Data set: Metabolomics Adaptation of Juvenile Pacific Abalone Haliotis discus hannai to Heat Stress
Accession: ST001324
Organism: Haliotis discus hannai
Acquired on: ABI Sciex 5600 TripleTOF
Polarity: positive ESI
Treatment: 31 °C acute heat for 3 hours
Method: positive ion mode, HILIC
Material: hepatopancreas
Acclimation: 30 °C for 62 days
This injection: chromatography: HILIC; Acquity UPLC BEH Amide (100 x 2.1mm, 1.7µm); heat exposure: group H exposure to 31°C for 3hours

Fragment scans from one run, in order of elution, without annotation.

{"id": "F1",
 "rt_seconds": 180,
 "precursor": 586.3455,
 "data": [[184.0740,100],[565.2311,12],[526.2475,7],[568.3257,7],[104.1088,5],[414.1944,5],[410.9718,4],[432.1974,4],[521.2467,4],[547.2388,4],[550.2475,4],[60.0901,2],[86.0973,2],[125.0038,2]]}

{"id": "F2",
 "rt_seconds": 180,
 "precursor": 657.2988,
 "data": [[104.1088,100],[657.3005,43],[184.0778,15],[490.2765,15],[468.2967,12],[568.3458,9],[504.3025,6],[586.3455,6],[60.0836,3],[223.1331,3],[293.1492,3],[331.9892,3],[424.1401,3],[450.3061,3]]}

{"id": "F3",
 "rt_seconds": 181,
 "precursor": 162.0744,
 "data": [[41.0429,100],[43.0602,100],[60.9570,50],[100.0821,50],[111.0500,50],[117.0509,50],[118.0687,50],[121.0696,50],[134.0789,50],[42.0409,43],[45.0345,43],[46.0711,43],[54.0424,43],[57.0766,43]]}

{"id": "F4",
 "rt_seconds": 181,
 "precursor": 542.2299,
 "data": [[184.0758,100],[104.1102,66],[431.2220,12],[506.2512,7],[366.9592,5],[490.2949,5],[524.3181,5],[86.1011,3],[185.0762,3],[258.1089,3],[299.1147,3],[403.1494,3],[450.2343,3],[59.0543,2]]}

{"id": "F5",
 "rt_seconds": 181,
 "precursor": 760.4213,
 "data": [[742.2504,100],[760.4114,54],[587.2234,52],[671.3751,35],[558.2666,22],[540.2720,19],[184.0796,17],[104.1087,14],[562.2114,14],[589.2547,14],[586.2261,10],[653.3468,10],[197.0417,7],[281.0493,7]]}

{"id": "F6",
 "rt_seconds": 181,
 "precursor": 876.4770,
 "data": [[202.0679,100],[876.4775,69],[858.4696,48],[742.2388,32],[760.2409,29],[587.2268,19],[671.3605,19],[760.4269,14],[149.1010,10],[301.1719,10],[343.2360,10],[400.2625,10],[468.2934,10],[568.2751,10]]}

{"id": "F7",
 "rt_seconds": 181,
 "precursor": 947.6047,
 "data": [[468.3026,100],[935.6030,39],[104.1130,6],[480.3176,6],[450.2999,4],[469.3097,4],[482.3153,4],[571.4016,4],[929.4494,4],[184.0701,2],[466.8653,2],[467.2631,2],[471.1960,2],[555.9581,2]]}

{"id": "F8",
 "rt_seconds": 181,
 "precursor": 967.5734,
 "data": [[468.3056,100],[480.3052,34],[959.5497,8],[488.2682,4],[500.2742,4],[760.9424,4],[947.5688,4],[959.4409,4],[199.1521,3],[808.1540,3],[812.4261,3],[814.1694,3],[814.8752,3],[826.4650,3]]}

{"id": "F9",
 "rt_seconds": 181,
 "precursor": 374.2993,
 "data": [[114.0930,100],[198.1558,66],[170.1514,36],[329.2398,11],[197.1660,7],[201.1222,7],[46.0673,5],[88.1170,5],[98.9858,5],[224.1312,5],[242.1448,5],[311.2288,5],[85.0637,3],[86.0998,3]]}

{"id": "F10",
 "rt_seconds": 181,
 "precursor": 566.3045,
 "data": [[184.0739,100],[104.1116,13],[415.1757,8],[506.2481,6],[540.2982,6],[548.3996,6],[414.1913,5],[450.2194,5],[86.0998,3],[447.1713,3],[548.2285,3],[551.2135,3],[558.3064,3],[162.9539,2]]}

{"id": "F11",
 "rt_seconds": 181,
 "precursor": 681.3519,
 "data": [[681.3521,100],[184.0758,10],[568.3321,10],[620.1627,10],[373.1333,5],[464.1820,5],[479.1726,5],[506.2734,5],[552.3226,5],[663.3088,5],[664.4458,5],[679.2446,5],[116.0224,4],[327.1319,4]]}

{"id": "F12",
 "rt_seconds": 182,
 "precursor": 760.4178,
 "data": [[742.2427,100],[760.4075,56],[587.2098,34],[558.2898,20],[586.2227,18],[681.3411,18],[671.3714,18],[589.2343,15],[505.1010,11],[562.2180,11],[585.2092,11],[653.3575,11],[431.0790,7],[540.2884,7]]}

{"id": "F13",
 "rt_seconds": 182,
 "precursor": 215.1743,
 "data": [[170.1532,100],[71.0878,42],[100.0765,25],[43.0565,23],[111.0456,14],[114.0930,14],[88.1143,13],[110.0630,8],[83.0526,6],[198.1479,6],[156.1383,4],[82.0682,4],[41.0419,3],[55.0595,3]]}

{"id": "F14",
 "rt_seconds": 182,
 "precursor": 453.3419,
 "data": [[453.3405,100],[435.3286,37],[210.1493,11],[209.1665,7],[226.1891,5],[336.2245,4],[100.1144,4],[182.1608,3],[227.1771,2],[337.2147,2],[326.2809,2],[343.3036,1],[128.0718,1],[228.1589,1]]}

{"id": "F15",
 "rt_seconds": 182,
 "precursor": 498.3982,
 "data": [[453.3435,100],[435.3257,24],[337.2689,5],[104.1116,3],[184.0795,3],[455.1975,3],[86.1037,2],[210.1554,2],[437.2071,2],[105.1148,1],[106.1142,1],[128.0798,1],[186.0792,1],[209.1645,1]]}

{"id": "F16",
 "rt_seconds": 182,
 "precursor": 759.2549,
 "data": [[741.2397,100],[759.2452,80],[586.2157,47],[453.3376,41],[561.2054,22],[435.3316,9],[585.2056,9],[588.2282,9],[197.0456,7],[282.0513,7],[336.2220,4],[430.0817,4],[477.2825,4],[498.2457,4]]}

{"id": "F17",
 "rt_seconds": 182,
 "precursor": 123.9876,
 "data": [[42.0373,100],[62.0104,50],[62.9969,11],[83.0014,8],[44.0526,4],[59.0014,4],[68.0534,4],[77.0131,4],[80.0226,4],[95.0673,4],[101.0149,4],[40.0310,3],[41.9180,3],[44.9826,3]]}

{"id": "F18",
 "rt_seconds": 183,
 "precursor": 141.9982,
 "data": [[44.0526,100],[62.0082,95],[62.9914,6],[42.0364,2],[58.0693,2],[45.0581,1],[59.0737,1]]}

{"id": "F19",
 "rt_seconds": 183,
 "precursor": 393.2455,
 "data": [[393.2424,100],[191.9639,2],[58.0671,1],[85.0300,1],[79.0538,1],[100.0835,1],[127.0323,1],[150.0324,1],[198.1597,1],[249.1483,1],[332.9601,1],[334.1740,1],[375.2616,1]]}

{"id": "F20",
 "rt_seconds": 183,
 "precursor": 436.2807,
 "data": [[393.2452,100],[44.0516,10],[392.9889,7],[149.0323,3],[46.0664,2],[85.0274,2],[184.0547,2],[195.1212,2],[197.1127,2],[198.1439,2],[234.1151,2],[247.0567,2],[282.0584,2],[329.2448,2]]}

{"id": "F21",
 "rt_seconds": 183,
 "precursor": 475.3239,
 "data": [[475.3197,100],[249.1594,2],[44.0544,1],[62.0613,1],[334.2485,1]]}

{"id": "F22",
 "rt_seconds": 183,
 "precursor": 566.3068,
 "data": [[184.0738,100],[566.3002,26],[475.3228,17],[104.1101,3],[415.1870,3],[548.2842,3],[414.1797,2],[534.2721,2],[548.4060,2],[60.0835,1],[351.2197,1],[524.2214,1]]}

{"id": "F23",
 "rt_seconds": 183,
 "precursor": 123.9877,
 "data": [[62.0104,100],[42.0400,48],[62.9980,14],[83.0026,14],[44.0563,7],[44.9854,7],[63.9463,7],[80.0527,7],[94.9604,7],[97.0394,7],[123.9891,7],[40.9915,6],[41.9134,6],[45.9910,6]]}

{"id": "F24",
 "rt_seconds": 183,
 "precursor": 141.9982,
 "data": [[44.0525,100],[62.0093,91],[62.9924,3],[45.0618,2],[42.0391,1],[58.0692,1],[61.0140,1],[123.9876,1]]}

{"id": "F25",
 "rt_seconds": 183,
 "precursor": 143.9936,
 "data": [[44.0525,100],[62.0081,88],[64.0047,37],[60.0824,9],[43.0215,5],[45.0562,5],[57.0744,5],[58.9992,5],[62.9935,5],[70.0654,5],[85.0611,5],[123.9907,5],[41.0032,4],[42.0382,4]]}

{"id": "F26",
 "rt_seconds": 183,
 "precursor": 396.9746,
 "data": [[60.0846,100],[100.0750,67],[110.0718,67],[157.0491,67],[219.0916,67],[251.1485,67],[281.0749,67],[58.0703,33],[126.0537,33],[133.0686,33],[171.0580,33],[198.1537,33],[208.1332,33],[223.1454,33]]}

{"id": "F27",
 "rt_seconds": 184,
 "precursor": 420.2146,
 "data": [[259.1097,100],[420.2127,72],[85.0287,69],[361.1407,17],[60.0911,11],[137.0631,11],[217.0993,11],[231.1080,11],[410.2821,11],[71.0889,6],[144.1072,6],[149.0236,6],[250.1140,6],[277.1917,6]]}

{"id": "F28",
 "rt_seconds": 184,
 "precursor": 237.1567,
 "data": [[55.0585,100],[58.0692,100],[98.9815,100],[73.0513,50],[107.0629,50],[125.0774,50],[147.0693,50],[153.0439,50],[191.0945,50],[46.0701,43],[59.0780,43],[67.0543,43],[70.0689,43],[74.9224,43]]}

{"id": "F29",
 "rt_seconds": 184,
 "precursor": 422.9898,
 "data": [[422.9885,100],[420.9908,31],[393.2561,6],[405.1831,6],[421.2100,6],[46.0673,3],[58.0681,3],[84.0918,3],[116.1086,3],[167.0803,3],[180.1012,3],[233.0132,3],[279.0971,3],[303.1135,3]]}

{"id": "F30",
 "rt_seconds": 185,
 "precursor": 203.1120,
 "data": [[83.0001,100],[59.0640,81],[101.0106,50],[111.0070,44],[42.0373,9],[124.0267,3],[101.9506,2],[112.0027,2],[114.0914,2],[119.0233,2],[157.1442,2]]}

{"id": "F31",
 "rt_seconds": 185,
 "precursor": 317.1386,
 "data": [[299.1291,100],[270.1019,25],[258.1064,7],[128.1100,7],[284.1034,6],[269.0959,5],[272.1172,4],[255.1731,3],[257.0892,3],[256.9676,2],[271.1075,2],[46.0682,2],[59.0672,2],[83.0910,2]]}

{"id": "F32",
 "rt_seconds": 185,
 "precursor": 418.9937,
 "data": [[418.9923,100],[394.9775,26],[149.0236,5],[71.0889,3],[402.2326,3],[84.0867,2],[85.0805,2],[86.0933,2],[157.0438,2],[229.1639,2],[237.2387,2],[395.2261,2],[401.2215,2],[256.9000,1]]}

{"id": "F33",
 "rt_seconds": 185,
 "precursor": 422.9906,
 "data": [[422.9856,100],[420.9852,14],[393.2423,5],[116.1040,3],[421.1899,3],[139.1240,2],[180.0804,2],[184.0623,2],[195.1073,2],[205.1014,2],[215.1018,2],[228.9406,2],[346.1735,2],[360.1400,2]]}

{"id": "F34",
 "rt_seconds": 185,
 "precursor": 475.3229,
 "data": [[475.3226,100],[422.9914,3],[44.0516,1],[249.1505,1],[285.1916,1],[457.1812,1]]}

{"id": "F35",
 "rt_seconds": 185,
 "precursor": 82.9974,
 "data": [[42.0391,100],[43.0464,6],[54.9876,5]]}

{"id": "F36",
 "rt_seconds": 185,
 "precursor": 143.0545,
 "data": [[82.9988,100],[111.0070,100],[41.0410,67],[42.0373,67],[43.0196,67],[71.9529,67],[96.0715,67],[55.0585,33],[56.0482,33],[71.0546,33],[72.0853,33],[97.0837,33],[101.0120,33],[44.0525,29]]}

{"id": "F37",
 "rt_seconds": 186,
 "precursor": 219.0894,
 "data": [[98.9759,100],[54.9876,4],[76.9305,4],[71.9541,2],[83.0014,1],[97.0021,1]]}

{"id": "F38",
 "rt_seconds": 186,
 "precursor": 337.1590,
 "data": [[132.0703,100],[160.0981,100],[84.0480,60],[75.0477,40],[83.0487,40],[85.0689,40],[111.0559,40],[114.0974,40],[136.0631,40],[142.0833,40],[154.0888,40],[227.1770,40],[276.1003,40],[279.0854,40]]}

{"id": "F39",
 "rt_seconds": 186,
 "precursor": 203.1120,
 "data": [[83.0013,100],[59.0628,66],[101.0105,57],[111.0054,54],[98.9772,16],[42.0363,4],[43.0565,4],[119.0232,3],[139.0112,3],[101.9505,2],[157.1458,2],[41.0428,1],[54.9886,1],[58.8913,1]]}

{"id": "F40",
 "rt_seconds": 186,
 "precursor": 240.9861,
 "data": [[98.9772,100],[100.1143,13],[71.9540,3],[78.9613,3],[96.0852,3],[96.9978,3],[116.9853,3],[223.9877,3],[54.9865,1],[58.0692,1],[69.0726,1],[83.0909,1],[85.0688,1],[98.8584,1]]}

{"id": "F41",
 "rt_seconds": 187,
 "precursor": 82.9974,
 "data": [[42.0381,100],[41.0419,12],[56.0524,12],[43.0353,10],[54.0000,10],[55.0219,10]]}

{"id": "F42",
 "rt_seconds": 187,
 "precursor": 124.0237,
 "data": [[42.0363,100]]}

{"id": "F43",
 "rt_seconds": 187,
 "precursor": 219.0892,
 "data": [[98.9758,100],[170.1548,7],[54.9875,4],[71.9540,4],[100.0791,2],[56.9683,1],[71.0876,1],[74.0975,1],[76.9304,1],[112.9250,1],[192.0922,1]]}

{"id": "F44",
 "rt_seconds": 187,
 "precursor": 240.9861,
 "data": [[98.9772,100],[54.9886,3],[78.9613,3],[114.0943,3],[60.9547,2],[97.0006,2],[100.0791,2],[101.0091,2],[121.0122,2],[152.0736,2],[223.9730,2],[59.0531,1],[69.0726,1],[71.9576,1]]}

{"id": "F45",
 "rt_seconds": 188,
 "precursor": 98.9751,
 "data": [[54.9897,100],[71.9576,63],[79.0587,54],[43.0242,32],[56.9693,32],[41.0455,22],[42.0372,22],[53.0439,22],[81.0756,22],[98.9745,22],[54.0393,11],[65.0443,11],[77.0414,11],[82.0541,11]]}

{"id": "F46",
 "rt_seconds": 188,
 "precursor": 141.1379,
 "data": [[60.0835,100],[58.0671,57],[141.1384,25],[59.0747,24],[44.0516,14],[55.0574,10],[41.0401,5],[45.0618,5],[55.9956,5],[56.9651,5],[82.0681,5],[98.9773,5],[42.0382,2],[54.0331,2]]}

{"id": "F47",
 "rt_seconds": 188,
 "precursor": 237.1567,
 "data": [[73.0500,100],[98.9759,100],[46.0692,67],[116.9960,67],[147.0726,67],[237.1563,67],[59.0532,33],[83.0615,33],[125.0774,33],[139.1273,33],[45.0335,29],[56.9672,29],[58.0692,29],[78.9875,29]]}

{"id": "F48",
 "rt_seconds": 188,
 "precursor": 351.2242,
 "data": [[351.2272,100],[198.1536,21],[85.0338,10],[290.1082,10],[71.0640,5],[74.0963,5],[98.1026,5],[125.0790,5],[142.9925,5],[154.0486,5],[159.0382,5],[201.0821,5],[226.1487,5],[288.2801,5]]}

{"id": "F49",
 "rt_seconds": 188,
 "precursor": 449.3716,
 "data": [[449.3754,100],[405.1914,5],[406.1962,3],[86.0984,2],[123.0926,2],[150.0253,2],[223.1327,2],[286.2294,2],[298.1187,2],[304.1614,2],[370.1609,2],[388.1867,2],[431.1952,2],[257.0575,1]]}

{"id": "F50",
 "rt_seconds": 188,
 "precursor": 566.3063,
 "data": [[104.1115,100],[184.0717,98],[534.2780,14],[548.2902,12],[86.0997,5],[467.3141,5],[258.1266,3],[277.1752,3],[516.2751,3],[548.4219,3],[60.0824,2],[133.0945,2],[137.0664,2],[198.0943,2]]}

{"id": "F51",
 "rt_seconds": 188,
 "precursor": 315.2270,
 "data": [[282.0463,100],[100.0792,53],[170.1549,40],[114.0974,14],[266.0271,14],[128.0447,9],[184.1366,9],[198.1437,9],[200.1227,9],[249.9895,9],[265.0173,9],[281.0559,9],[59.0661,5],[60.0552,5]]}

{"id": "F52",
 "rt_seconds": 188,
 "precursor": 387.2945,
 "data": [[59.0639,100],[198.1477,31],[180.1369,18],[226.1403,18],[353.1946,18],[100.0806,12],[110.0644,12],[170.1530,12],[208.1311,12],[210.1410,12],[243.1733,12],[260.1920,12],[267.0205,12],[307.2055,12]]}

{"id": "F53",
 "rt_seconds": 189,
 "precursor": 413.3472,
 "data": [[413.3418,100],[158.1004,31],[198.1457,31],[272.2237,31],[396.3161,31],[59.0639,15],[112.0874,15],[116.0601,15],[157.0455,15],[175.1215,15],[180.1369,15],[184.0832,15],[199.1479,15],[210.1430,15]]}

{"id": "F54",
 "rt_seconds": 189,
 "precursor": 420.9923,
 "data": [[420.9878,100],[84.0853,6],[116.1100,6],[262.9784,6],[413.3047,6],[104.9952,3],[109.0040,3],[240.9760,3],[330.9780,3],[338.9637,3],[403.2392,3],[404.2303,3],[413.1904,3],[57.0712,3]]}

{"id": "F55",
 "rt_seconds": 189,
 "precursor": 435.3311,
 "data": [[435.3282,100],[175.1289,31],[393.2476,31],[422.9998,31],[100.1171,15],[115.0857,15],[116.0707,15],[198.1457,15],[210.1512,15],[256.9561,15],[279.0219,15],[315.0080,15],[330.2320,15],[336.1855,15]]}

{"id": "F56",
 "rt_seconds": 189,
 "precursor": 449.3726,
 "data": [[449.3754,100],[432.2492,4],[435.3370,4],[210.1410,2],[233.1676,2],[414.2365,2],[418.2991,2],[435.0057,2],[435.2021,2],[113.0222,2],[120.0865,2],[121.1004,2],[121.9741,2],[137.0943,2]]}

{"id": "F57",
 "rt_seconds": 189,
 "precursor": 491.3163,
 "data": [[491.3123,100],[449.3694,41],[473.2413,21],[432.2259,8],[430.2415,4],[449.2503,4],[489.8090,4],[100.0947,4],[117.0690,4],[127.0924,4],[128.0717,4],[137.0417,4],[146.9806,4],[159.0878,4]]}

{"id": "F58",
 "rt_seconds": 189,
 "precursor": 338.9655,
 "data": [[85.0299,100],[256.9674,14],[97.1058,7],[98.9787,7],[125.0994,7],[137.0976,7],[227.1303,7],[278.0767,7],[95.0645,3],[111.0395,3],[121.0725,3],[129.0468,3],[136.0695,3],[155.0251,3]]}

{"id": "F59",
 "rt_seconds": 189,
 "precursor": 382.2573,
 "data": [[182.0829,100],[85.0312,67],[105.0715,67],[141.0583,67],[145.0533,67],[158.0827,67],[160.0659,67],[256.9584,67],[60.0835,33],[87.0411,33],[95.0617,33],[98.0665,33],[107.0716,33],[127.0322,33]]}

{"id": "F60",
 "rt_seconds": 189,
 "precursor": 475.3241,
 "data": [[475.3223,100],[249.1614,1],[384.2624,1],[473.4186,1]]}

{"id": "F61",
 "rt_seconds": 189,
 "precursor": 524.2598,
 "data": [[475.3162,100],[277.1776,91],[351.2088,51],[383.2356,40],[137.0614,7],[524.2562,7],[184.0755,5],[249.1792,5],[46.0673,2],[104.1115,2],[163.1188,2],[179.1124,2],[203.1878,2],[231.1805,2]]}

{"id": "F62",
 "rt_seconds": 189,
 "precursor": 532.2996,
 "data": [[184.0755,100],[351.2141,16],[532.3017,16],[277.1776,11],[376.2037,11],[383.2438,11],[451.3287,11],[514.3038,11],[104.1129,5],[125.0035,5],[301.1642,5],[473.2596,5],[524.1629,5],[141.0600,5]]}

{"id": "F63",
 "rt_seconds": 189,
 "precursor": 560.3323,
 "data": [[184.0717,100],[560.3296,100],[104.1100,67],[542.3114,24],[501.2546,9],[185.0798,6],[453.3371,6],[455.3469,6],[60.0824,3],[86.1023,3],[93.0651,3],[133.0912,3],[171.1259,3],[240.0955,3]]}

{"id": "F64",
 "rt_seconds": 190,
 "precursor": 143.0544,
 "data": [[104.9707,100],[102.9533,53],[119.9911,41],[100.9386,24],[90.9154,15],[135.0176,15],[41.0410,11],[69.0457,11],[83.0013,11],[111.0040,11],[55.0574,7],[76.9366,7],[43.0547,4],[71.0509,4]]}

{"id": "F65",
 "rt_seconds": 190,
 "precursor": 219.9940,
 "data": [[98.9787,100],[99.9794,24],[54.9886,10],[57.0404,10],[76.9649,10],[177.1394,10],[41.0374,5],[46.0682,5],[71.9588,5],[74.0975,5],[83.0525,5],[84.0621,5],[107.0745,5],[109.9966,5]]}

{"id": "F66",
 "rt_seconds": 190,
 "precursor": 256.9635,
 "data": [[98.9773,100],[154.9324,25],[160.0748,20],[60.0846,10],[71.9564,10],[100.0764,10],[54.9876,5],[58.0692,5],[76.9316,5],[83.0730,5],[110.0747,5],[111.0454,5],[112.0725,5],[113.0446,5]]}

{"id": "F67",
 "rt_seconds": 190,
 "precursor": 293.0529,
 "data": [[85.0338,100],[102.0939,17],[233.0324,17],[98.9773,14],[101.0614,10],[57.0341,7],[60.0846,7],[81.0743,7],[125.0978,7],[140.9832,7],[147.1118,7],[201.0103,7],[46.0654,3],[97.1058,3]]}

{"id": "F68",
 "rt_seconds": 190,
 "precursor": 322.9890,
 "data": [[98.9773,100],[144.0835,100],[159.0010,100],[59.0575,50],[102.0939,50],[104.9908,50],[125.0680,50],[128.0733,50],[137.0697,50],[140.9849,50],[174.0835,50],[179.1425,50],[188.9771,50],[196.1627,50]]}

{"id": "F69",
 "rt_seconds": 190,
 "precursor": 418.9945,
 "data": [[418.9949,100],[401.2325,47],[71.0912,5],[84.0815,5],[85.0818,5],[86.0997,5],[104.9707,5],[149.0150,5],[211.1526,5],[278.2032,5],[317.0564,5],[357.2415,5],[236.9962,4],[244.1648,4]]}

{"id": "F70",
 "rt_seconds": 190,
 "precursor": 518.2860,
 "data": [[377.2647,100],[184.0717,65],[104.1072,22],[347.2592,22],[418.9978,17],[419.2538,17],[147.1204,11],[151.1099,11],[475.2273,11],[44.0534,6],[86.0945,6],[115.0766,6],[133.1009,6],[157.1071,6]]}

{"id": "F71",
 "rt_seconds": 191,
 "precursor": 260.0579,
 "data": [[98.9773,100],[170.1549,33],[198.1457,20],[46.0682,11],[71.0865,6],[114.0899,4],[100.0792,3],[128.0749,3],[88.1129,2],[111.0469,2],[71.9528,2],[54.9876,1],[85.0688,1],[133.0539,1]]}

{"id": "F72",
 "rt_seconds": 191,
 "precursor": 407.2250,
 "data": [[407.2250,100],[389.2146,16],[263.1357,11],[167.0838,5],[224.0678,5],[233.0410,5],[276.1819,5],[284.9163,5],[287.0788,5],[346.2178,5],[362.2122,5],[44.0553,5],[112.9296,5],[122.1170,5]]}

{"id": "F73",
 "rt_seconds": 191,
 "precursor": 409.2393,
 "data": [[265.1546,100],[407.2193,80],[89.0639,40],[116.0601,40],[364.2128,40],[391.2411,40],[57.0733,20],[152.0425,20],[157.0420,20],[172.1145,20],[195.1249,20],[225.0744,20],[266.1922,20],[294.1746,20]]}

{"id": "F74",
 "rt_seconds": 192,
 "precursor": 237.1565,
 "data": [[85.0688,100],[125.0743,100],[157.0438,100],[60.0835,50],[72.0816,50],[73.0489,50],[74.9284,50],[98.9857,50],[112.0279,50],[123.0941,50],[147.0676,50],[154.0434,50],[161.1042,50],[43.0242,43]]}

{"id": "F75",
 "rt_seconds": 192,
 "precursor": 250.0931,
 "data": [[178.0758,100],[89.0426,68],[250.0917,39],[191.0789,30],[46.0673,20],[111.0469,20],[133.0572,20],[59.0521,10],[82.0490,10],[101.0657,10],[106.0750,10],[115.0736,10],[148.0662,10],[161.0453,10]]}

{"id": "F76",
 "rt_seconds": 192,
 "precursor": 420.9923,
 "data": [[420.9907,100],[58.0681,3],[84.0815,3],[86.1076,1],[104.9995,1],[116.1055,1],[162.1010,1],[233.1633,1],[249.0239,1],[288.9462,1],[338.9585,1],[67.0577,1],[81.0680,1],[89.0639,1]]}

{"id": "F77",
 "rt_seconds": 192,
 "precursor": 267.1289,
 "data": [[137.0434,100],[250.0918,100],[86.1011,67],[98.9885,67],[124.0799,67],[133.0507,67],[178.0777,67],[57.0723,33],[95.0645,33],[96.0577,33],[102.0641,33],[111.0455,33],[125.0287,33],[154.0487,33]]}

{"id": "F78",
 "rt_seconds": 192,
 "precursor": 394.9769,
 "data": [[394.9746,100],[58.0660,6],[45.0364,2],[59.0759,2],[100.0750,2],[195.1093,2],[307.9080,2],[335.9101,2],[60.0835,1],[89.0639,1],[133.0832,1],[137.0533,1],[166.0900,1],[169.0825,1]]}

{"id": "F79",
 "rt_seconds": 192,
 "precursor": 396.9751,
 "data": [[396.9740,100],[394.9746,32],[60.0835,5],[300.1969,5],[395.2484,5],[58.0681,2],[127.0322,2],[157.0509,2],[171.0653,2],[174.0650,2],[195.1093,2],[197.1264,2],[252.0088,2],[253.0428,2]]}

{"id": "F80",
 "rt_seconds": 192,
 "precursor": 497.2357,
 "data": [[497.2296,100],[184.0756,75],[104.1101,50],[130.0657,50],[136.0762,50],[217.1345,50],[316.1739,50],[479.2060,50],[86.0958,25],[133.0880,25],[177.1189,25],[185.0684,25],[239.1515,25],[256.9698,25]]}

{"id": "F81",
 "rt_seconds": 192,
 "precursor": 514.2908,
 "data": [[469.3305,100],[451.3289,48],[59.0607,19],[184.0775,19],[354.2387,19],[497.2327,19],[85.0805,10],[133.0880,10],[316.1714,10],[338.1441,10],[355.2259,10],[358.1320,10],[366.1302,10],[393.9029,10]]}

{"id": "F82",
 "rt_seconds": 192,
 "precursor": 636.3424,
 "data": [[202.0617,100],[435.2932,100],[361.2742,75],[636.3358,50],[109.0598,25],[184.0756,25],[227.1410,25],[287.2099,25],[417.2653,25],[433.3164,25],[451.3080,25],[469.3275,25],[514.2944,25],[600.3134,25]]}

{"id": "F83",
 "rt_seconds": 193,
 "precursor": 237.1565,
 "data": [[120.0835,100],[98.9773,15],[103.0603,10],[125.0712,10],[147.0693,10],[73.0489,5],[84.0802,5],[93.0760,5],[95.0645,5],[107.0731,5],[149.0219,5],[194.0860,5],[41.0428,4],[44.0497,4]]}

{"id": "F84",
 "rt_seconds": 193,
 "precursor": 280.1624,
 "data": [[98.9773,100],[150.0271,84],[149.0253,68],[280.1616,55],[86.0984,20],[99.9766,17],[202.0518,17],[57.0734,10],[101.0629,10],[136.0598,10],[173.9464,10],[201.0463,10],[58.0756,7],[87.1041,7]]}

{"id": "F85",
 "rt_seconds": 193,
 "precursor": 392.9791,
 "data": [[392.9775,100],[249.1615,6],[167.0766,4],[198.9735,4]]}

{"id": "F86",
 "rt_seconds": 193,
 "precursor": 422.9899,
 "data": [[422.9913,100],[393.2478,55],[126.0569,17],[392.9775,8],[59.0672,5],[105.0701,5],[119.0862,5],[188.0954,5],[218.1068,5],[249.1526,5],[278.1447,5],[55.0574,3],[67.0428,3],[71.0498,3]]}

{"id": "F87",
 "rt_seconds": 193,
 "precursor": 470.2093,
 "data": [[453.3402,100],[435.3254,35],[202.0637,33],[422.9942,8],[109.0657,4],[127.0338,4],[139.0329,4],[141.0450,4],[183.1179,4],[184.0699,4],[185.0378,4],[210.1431,4],[336.2218,4],[337.2119,4]]}

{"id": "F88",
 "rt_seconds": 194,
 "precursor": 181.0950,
 "data": [[98.9788,100],[71.9541,9],[54.9897,7],[107.0616,7],[96.9966,5],[56.9684,4],[80.0528,4],[135.0602,4],[163.0867,4],[164.0446,4],[43.0575,2],[59.0532,2],[108.0803,2],[109.0834,2]]}

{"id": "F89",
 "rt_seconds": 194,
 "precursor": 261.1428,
 "data": [[98.9760,100],[170.1533,50],[171.1593,46],[199.1561,38],[46.0673,27],[99.9837,14],[198.1559,12],[71.0890,9],[88.1170,9],[141.0435,9],[83.0014,6],[85.0676,6],[101.0813,6],[111.0456,6]]}

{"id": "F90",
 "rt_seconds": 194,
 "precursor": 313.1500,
 "data": [[85.0313,100],[60.0825,4],[198.1499,4],[215.1287,4],[59.0662,3],[136.0812,3],[144.1006,3],[149.0272,3],[169.1758,3],[170.1624,3],[196.0921,3],[212.1280,3],[226.1427,3],[268.1035,3]]}

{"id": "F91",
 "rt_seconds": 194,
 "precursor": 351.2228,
 "data": [[351.2251,100],[174.1190,12],[58.0704,6],[101.0587,6],[125.0854,6],[138.0587,6],[157.0440,6],[170.0616,6],[198.1559,6],[226.9972,6],[290.9853,6],[334.1100,6],[80.9480,5],[84.9122,5]]}
